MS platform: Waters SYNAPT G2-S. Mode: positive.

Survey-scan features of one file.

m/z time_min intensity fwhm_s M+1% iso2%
823.7450 21.38 3.2e2 32 - -
347.3089 21.38 2.5e2 24 - -
226.1435 21.44 4.6e2 157 - -
238.1805 21.44 3.6e2 61 - -
837.7654 21.44 3.6e2 40 - -
294.2061 21.50 6.6e2 163 - -
689.1870 21.50 5.6e2 37 51 -
633.1066 21.50 3.5e2 32 - -
170.1293 21.58 3.5e2 53 - -
644.4886 21.58 3.0e2 37 - -
402.4098 21.58 2.9e2 37 - -
389.3970 21.58 2.4e2 32 - -
693.1696 21.64 5.9e2 100 - -
608.3900 21.64 5.7e2 53 - -
280.1890 21.64 5.3e2 70 - -
349.1841 21.64 5.3e2 101 - -
374.3403 21.64 4.6e2 68 - -
207.1854 21.64 4.4e2 57 - -
193.1700 21.64 4.2e2 52 - -
709.1338 21.64 4.2e2 20 - -
379.1353 21.64 3.4e2 57 - -
605.3967 21.64 3.0e2 78 - -
144.9276 21.64 2.7e2 28 - -
102.0922 21.72 4.8e2 35 - -
849.4399 21.72 4.2e2 25 - -
838.7680 21.72 4.0e2 93 - -
431.0845 21.72 3.9e2 53 - -
225.1593 21.72 3.1e2 60 - -
165.1387 21.72 2.9e2 45 - -
335.1666 21.72 2.8e2 77 - -
551.6232 21.77 1.1e3 61 - -
810.7469 21.77 5.2e2 77 - -
711.2100 21.77 4.6e2 40 - -
252.1707 21.77 3.2e2 20 - -
614.1753 21.85 7.9e2 33 - -
375.2163 21.85 6.9e2 20 - -
522.5946 21.85 6.9e2 130 - -
369.3855 21.85 6.5e2 24 - -
708.1178 21.85 4.9e2 57 - -
810.7576 21.85 4.6e2 40 - -
